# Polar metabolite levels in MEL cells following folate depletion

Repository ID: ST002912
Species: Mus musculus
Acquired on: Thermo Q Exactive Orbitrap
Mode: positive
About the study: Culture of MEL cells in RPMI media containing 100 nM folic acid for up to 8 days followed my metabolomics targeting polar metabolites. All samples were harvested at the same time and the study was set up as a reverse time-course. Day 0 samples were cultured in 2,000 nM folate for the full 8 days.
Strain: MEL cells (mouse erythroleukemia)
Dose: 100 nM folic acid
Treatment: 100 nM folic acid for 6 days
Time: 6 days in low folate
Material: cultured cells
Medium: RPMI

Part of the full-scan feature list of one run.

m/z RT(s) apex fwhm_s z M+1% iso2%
243.108 495 1.2e5 21 - - -
188.035 495 1.1e5 12 - - -
248.124 495 7.7e4 23 - - -
149.027 495 7.1e4 9 - - -
252.053 495 7.0e4 12 - - -
163.133 495 5.7e4 23 - - -
274.091 496 5.7e4 16 - - -
194.118 498 4.1e5 254 - - -
247.129 498 1.5e5 23 - - -
950.822 498 1.2e5 12 - - -
224.113 498 1.1e5 14 - - -
951.157 498 9.4e4 9 - - -
950.710 498 8.1e4 19 - - -
171.132 498 6.6e4 30 - - -
218.987 498 5.3e4 19 - - -
306.129 499 1.5e5 15 - - -
290.123 499 7.3e4 28 - - -
950.932 500 1.2e5 28 - - -
139.018 500 1.2e5 58 - - -
295.113 500 6.5e4 32 1 12 -
261.108 502 2.8e5 14 1 11 -
243.097 502 2.4e5 14 - - -
168.077 502 9.2e4 25 - - -
384.149 502 6.9e4 20 - - -
406.131 502 6.4e4 21 - - -
620.436 502 5.4e4 21 - - -
129.102 502 5.4e4 12 - - -
203.102 504 5.6e5 18 1 8 -
230.027 504 2.4e5 53 - - -
164.995 504 1.7e5 14 - - -
951.044 504 1.5e5 21 - - -
666.131 504 9.7e4 12 - - -
380.112 504 8.4e4 12 - - -
171.185 504 7.2e4 53 - - -
221.113 504 6.5e4 12 - - -
351.031 504 6.5e4 12 - - -
813.683 504 6.2e4 30 - - -
227.102 504 5.9e4 21 - - -
291.021 506 1.4e5 12 - - -
285.013 506 8.5e4 9 - - -
292.115 507 5.4e5 10 1 9 -
230.042 507 3.0e5 12 - - -
173.021 507 2.3e5 12 - - -
441.155 507 1.4e5 14 1 17 -
256.979 507 1.0e5 12 - - -
234.997 507 9.7e4 12 - - -
98.984 507 9.0e4 12 - - -
258.073 507 7.8e4 8 - - -
178.123 507 7.1e4 37 - - -
574.094 509 1.1e5 16 - - -
181.008 509 8.4e4 9 - - -
332.279 509 6.6e4 28 - - -
165.113 509 5.6e4 30 - - -
284.196 511 7.7e5 59 1 12 1
276.051 511 7.0e5 10 1 7 4
106.086 511 3.7e5 25 - - -
260.160 511 3.4e5 12 1 12 14
339.264 511 2.4e5 65 1 20 -
244.190 511 2.1e5 83 - - -
330.129 511 1.6e5 13 - - -
218.048 511 1.6e5 21 - - -
345.188 511 1.4e5 15 - - -
428.275 511 1.3e5 65 - - -
229.199 511 1.3e5 74 - - -
222.998 511 1.2e5 9 - - -
332.075 511 1.2e5 6 - - -
348.140 511 1.1e5 11 - - -
90.055 511 9.6e4 21 - - -
375.187 511 8.2e4 12 - - -
292.025 511 7.4e4 14 - - -
787.602 511 6.8e4 14 - - -
358.233 511 6.4e4 17 - - -
189.087 511 6.1e4 12 - - -
228.123 511 6.0e4 51 - - -
125.107 511 5.8e4 35 - - -
257.068 511 5.6e4 7 - - -
254.058 511 5.5e4 7 - - -
224.128 511 5.5e4 39 - - -
270.119 513 6.2e4 12 - - -
415.211 513 5.7e4 53 - - -
163.053 514 6.0e5 74 - - -
194.084 514 4.2e5 28 - - -
174.087 514 3.5e5 16 - - -
257.153 514 2.8e5 7 - - -
147.168 514 2.1e5 69 - - -
190.071 514 1.8e5 11 - - -
267.072 514 1.5e5 10 - - -
129.139 514 1.4e5 69 - - -
405.197 514 1.4e5 16 1 7 -
252.118 514 8.6e4 16 - - -
235.092 514 8.5e4 35 - - -
244.118 514 8.0e4 37 - - -
316.284 514 7.4e4 60 - - -
312.129 514 5.3e4 7 - - -
395.159 515 2.7e5 7 1 13 -
214.032 516 7.7e5 60 - - -
260.171 516 5.6e5 11 - - -
256.065 516 4.5e5 15 - - -
248.016 516 3.1e5 11 - - -
147.076 516 2.3e5 21 - - -
230.990 516 2.1e5 11 - - -
236.113 516 1.9e5 14 - - -
285.083 516 1.8e5 15 - - -
256.073 516 1.3e5 17 - - -
286.075 516 1.2e5 6 - - -
352.117 516 1.1e5 10 - - -
246.073 516 1.1e5 9 - - -
264.118 516 1.0e5 11 - - -
289.048 516 9.8e4 24 - - -
152.057 516 9.5e4 14 - - -
340.248 516 8.9e4 6 - - -
241.059 516 7.9e4 58 - - -
277.180 516 6.9e4 15 - - -
429.208 516 6.3e4 7 - - -
282.118 516 6.2e4 11 - - -
355.368 516 5.6e4 7 - - -
530.293 516 5.3e4 14 - - -
387.088 516 5.3e4 9 - - -
350.101 517 3.2e5 10 1 22 -
358.042 517 1.3e5 14 - - -
280.065 517 7.0e4 14 - - -
257.048 517 5.5e4 7 - - -
322.106 518 7.5e5 9 1 14 5
192.086 518 5.2e5 11 - - -
401.214 518 4.9e5 19 1 19 -
258.044 518 3.2e5 6 - - -
247.092 518 3.2e5 14 - - -
313.983 518 3.0e5 9 1 19 -
215.016 518 3.0e5 16 - - -
233.026 518 2.3e5 11 - - -
207.061 518 2.1e5 21 - - -
332.045 518 1.9e5 10 - - -
718.020 518 1.9e5 14 - - -
219.097 518 1.8e5 14 - - -
346.124 518 1.6e5 9 - - -
137.046 518 1.6e5 25 - - -
275.134 518 1.5e5 15 - - -
128.034 518 1.4e5 14 - - -
162.040 518 1.4e5 16 - - -
359.092 518 1.2e5 8 - - -
313.050 518 1.2e5 11 - - -
256.102 518 1.1e5 11 - - -
663.453 518 1.1e5 16 - - -
312.986 518 9.6e4 7 - - -
234.108 518 9.4e4 9 - - -
310.310 518 9.3e4 14 - - -
341.081 518 8.0e4 7 - - -
296.024 518 7.6e4 9 - - -
680.479 518 7.6e4 65 - - -
174.076 518 7.2e4 11 - - -
254.175 518 7.0e4 9 - - -
132.984 518 6.8e4 9 - - -
410.022 518 6.4e4 7 - - -
256.820 518 6.4e4 7 - - -
128.071 518 6.3e4 46 - - -
256.094 518 6.2e4 11 - - -
426.140 518 5.8e4 11 - - -
308.091 519 6.4e5 17 1 14 -
330.102 521 6.8e5 12 - - -
265.139 521 6.2e5 13 1 13 -
191.066 521 4.9e5 18 - - -
314.034 521 3.6e5 10 - - -
230.113 521 3.3e5 11 - - -
123.055 521 1.9e5 78 - - -
314.084 521 1.7e5 9 - - -
226.056 521 1.4e5 9 - - -
168.961 521 1.4e5 16 - - -
176.044 521 1.2e5 9 - - -
231.097 521 1.2e5 11 - - -
248.112 521 1.2e5 14 - - -
341.008 521 8.5e4 9 - - -
198.112 521 8.1e4 60 - - -
313.038 521 8.0e4 7 - - -
474.103 521 6.4e4 9 - - -
291.038 521 6.1e4 5 - - -
304.067 521 5.5e4 9 - - -
360.140 522 2.5e5 13 1 21 -
337.160 523 5.9e5 12 1 17 -
144.029 523 3.7e5 16 - - -
191.103 523 2.4e5 11 - - -
118.050 523 1.9e5 14 - - -
157.013 523 1.9e5 11 - - -
329.105 523 1.9e5 11 - - -
80.948 523 1.7e5 16 - - -
362.101 523 1.6e5 10 - - -
339.139 523 1.4e5 14 - - -
175.024 523 1.3e5 9 - - -
166.071 523 9.4e4 11 - - -
345.002 523 9.0e4 14 - - -
392.011 523 8.2e4 11 - - -
348.070 523 5.4e4 7 - - -
344.206 524 1.1e5 18 - - -
328.113 524 5.3e4 7 - - -
162.076 525 7.8e5 11 - - -
292.102 525 7.3e5 11 1 12 -
301.074 525 6.5e5 11 - - -
224.093 525 6.1e5 11 - - -
122.027 525 6.1e5 18 - - -
144.065 525 3.6e5 14 - - -
289.041 525 2.9e5 11 - - -
